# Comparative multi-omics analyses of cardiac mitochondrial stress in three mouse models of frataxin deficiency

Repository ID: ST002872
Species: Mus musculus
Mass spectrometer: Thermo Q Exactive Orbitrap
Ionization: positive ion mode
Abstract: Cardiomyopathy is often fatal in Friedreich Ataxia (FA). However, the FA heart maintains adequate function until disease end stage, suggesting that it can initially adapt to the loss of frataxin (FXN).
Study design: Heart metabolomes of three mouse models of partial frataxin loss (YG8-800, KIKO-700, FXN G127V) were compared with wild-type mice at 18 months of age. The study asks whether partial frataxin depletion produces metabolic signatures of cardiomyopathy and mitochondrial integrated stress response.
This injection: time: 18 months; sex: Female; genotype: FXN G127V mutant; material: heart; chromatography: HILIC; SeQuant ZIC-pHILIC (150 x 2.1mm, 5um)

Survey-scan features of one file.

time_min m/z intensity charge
2.04 83.058 5.6e4 -
2.04 230.175 4.9e4 -
2.04 912.537 4.4e4 -
2.06 84.064 3.7e5 -
2.06 607.373 2.5e5 -
2.06 487.299 1.8e5 2
2.06 405.225 1.8e5 -
2.06 868.512 1.1e5 1
2.06 445.289 1.0e5 -
2.06 509.312 9.6e4 2
2.06 825.489 8.8e4 -
2.06 578.375 8.8e4 -
2.06 585.861 8.3e4 -
2.06 347.183 8.0e4 -
2.06 316.212 7.6e4 -
2.06 784.490 7.4e4 -
2.06 458.332 6.7e4 -
2.06 414.306 6.7e4 -
2.06 622.401 6.6e4 -
2.06 84.057 6.2e4 -
2.06 322.186 5.8e4 -
2.06 316.321 5.5e4 -
2.06 313.199 5.3e4 -
2.06 294.191 5.3e4 -
2.06 250.201 4.7e4 -
2.06 307.211 4.6e4 -
2.06 414.285 4.4e4 -
2.08 443.273 4.0e5 2
2.08 233.175 1.8e5 -
2.08 266.196 1.4e5 -
2.08 423.275 1.2e5 2
2.08 249.133 1.0e5 -
2.08 266.160 8.4e4 -
2.08 261.133 6.8e4 -
2.08 330.173 6.7e4 -
2.10 288.290 3.6e5 1
2.10 249.170 2.6e5 -
2.10 228.196 2.2e5 -
2.10 454.389 2.1e5 1
2.10 534.349 1.2e5 -
2.10 370.280 1.0e5 -
2.10 356.264 9.2e4 -
2.10 235.154 7.6e4 -
2.10 411.322 7.1e4 -
2.10 163.112 7.1e4 -
2.10 219.187 6.9e4 -
2.10 278.160 6.7e4 -
2.10 383.264 5.7e4 -
2.10 295.227 4.8e4 -
2.12 377.233 3.8e5 2
2.12 696.438 3.6e5 -
2.12 780.459 3.5e5 1
2.12 540.832 3.4e5 2
2.12 465.286 3.0e5 2
2.12 217.107 2.9e5 -
2.12 452.374 2.6e5 1
2.12 824.485 2.1e5 -
2.12 379.249 2.1e5 2
2.12 372.223 1.7e5 -
2.12 740.464 1.6e5 1
2.12 490.322 1.5e5 -
2.12 401.262 1.4e5 2
2.12 400.291 1.4e5 -
2.12 446.296 1.3e5 -
2.12 236.149 1.2e5 -
2.12 416.249 1.2e5 -
2.12 113.060 1.0e5 -
2.12 207.159 1.0e5 -
2.12 219.123 9.6e4 -
2.12 239.089 9.1e4 -
2.12 386.275 7.3e4 -
2.12 357.236 7.1e4 -
2.12 466.176 7.0e4 -
2.12 563.848 6.6e4 -
2.12 173.081 6.5e4 -
2.12 355.220 6.1e4 -
2.12 240.181 5.9e4 -
2.12 274.084 5.3e4 -
2.12 312.238 5.2e4 -
2.12 409.306 5.1e4 -
2.12 295.211 5.1e4 -
2.12 224.186 4.8e4 -
2.12 430.301 4.7e4 -
2.12 352.269 4.5e4 -
2.12 231.159 4.5e4 -
2.14 693.410 3.6e5 -
2.14 653.415 2.1e5 -
2.14 234.134 1.5e5 -
2.14 117.091 1.2e5 -
2.14 607.875 8.9e4 -
2.14 214.180 5.8e4 -
2.14 252.181 5.4e4 -
2.14 450.358 5.3e4 -
2.14 200.165 5.1e4 -
2.14 271.152 4.9e4 -
2.14 115.075 4.7e4 -
2.16 328.197 1.8e5 -
2.16 175.133 1.3e5 -
2.16 289.141 6.3e4 -
2.16 202.144 5.2e4 -
2.16 136.076 4.5e4 -
2.16 208.170 4.1e4 -
2.18 284.170 1.9e5 -
2.18 402.270 1.3e5 -
2.18 697.362 8.6e4 -
2.18 267.144 6.0e4 -
2.18 676.412 6.0e4 -
2.18 468.317 5.4e4 -
2.18 357.199 5.1e4 -
2.20 518.819 2.7e5 2
2.20 191.128 2.0e5 -
2.20 325.222 1.8e5 -
2.20 563.347 1.7e5 -
2.20 452.278 1.3e5 -
2.20 342.249 1.3e5 -
2.20 208.154 1.2e5 -
2.20 232.191 8.4e4 -
2.20 176.092 7.9e4 -
2.20 347.204 7.0e4 -
2.20 335.218 6.8e4 -
2.20 338.199 6.0e4 -
2.20 654.417 5.6e4 -
2.20 312.202 4.8e4 -
2.20 194.154 4.8e4 -
2.20 223.169 3.8e4 -
2.20 281.196 3.6e4 -
2.20 76.933 3.6e4 -
2.20 145.097 3.4e4 -
2.23 496.304 3.8e5 2
2.23 481.262 2.3e5 1
2.23 568.340 2.2e5 1
2.23 522.357 1.7e5 1
2.23 609.309 1.6e5 1
2.23 525.288 1.6e5 1
2.23 565.284 1.5e5 -
2.23 504.338 1.4e5 -
2.23 240.144 1.3e5 -
2.23 223.118 1.1e5 -
2.23 541.262 9.5e4 -
2.23 653.336 9.3e4 -
2.23 569.315 8.5e4 -
2.23 613.341 7.3e4 -
2.23 585.288 7.3e4 -
2.23 632.385 7.2e4 -
2.23 136.048 6.3e4 -
2.23 270.191 6.3e4 -
2.23 72.041 4.9e4 -
2.25 474.292 2.4e5 2
2.25 190.123 1.8e5 -
2.25 548.364 1.1e5 -
2.25 588.359 1.1e5 -
2.25 423.330 9.2e4 -
2.25 229.191 8.7e4 -
2.25 237.170 8.6e4 -
2.25 268.176 6.8e4 -
2.25 410.275 6.6e4 -
2.25 172.133 5.8e4 -
2.25 180.138 5.2e4 -
2.25 288.181 4.7e4 -
2.25 412.342 4.0e4 -
2.25 190.050 4.0e4 -
2.25 162.076 3.9e4 -
2.27 460.312 2.5e5 1
2.27 544.337 1.4e5 1
2.27 358.243 1.4e5 -
2.27 497.236 1.4e5 -
2.27 521.257 1.3e5 -
2.27 306.191 5.9e4 -
2.27 546.353 5.6e4 -
2.27 196.170 5.5e4 -
2.27 258.170 5.5e4 -
2.27 497.307 5.5e4 -
2.27 114.070 4.9e4 -
2.27 166.123 4.9e4 -
2.27 842.496 4.3e4 -
2.27 218.139 3.9e4 -
2.29 437.236 3.0e5 1
2.29 453.210 1.7e5 -
2.29 274.274 1.3e5 -
2.29 468.369 8.7e4 -
2.29 192.138 8.6e4 -
2.29 196.118 7.4e4 -
2.29 452.780 5.1e4 -
2.29 336.257 4.8e4 -
2.29 470.384 4.6e4 -
2.29 302.269 3.8e4 -
2.31 415.254 1.2e5 -
2.31 313.182 9.6e4 -
2.31 179.092 7.1e4 -
2.31 335.163 5.8e4 -
2.31 542.321 5.4e4 -
2.31 482.325 4.9e4 -
2.31 226.180 4.4e4 -
2.33 215.125 3.9e5 -
2.33 371.228 3.1e5 1
2.33 238.201 1.9e5 -
2.33 500.307 1.4e5 -
2.33 477.231 8.9e4 -
2.33 314.217 7.8e4 -
2.33 158.118 7.3e4 -
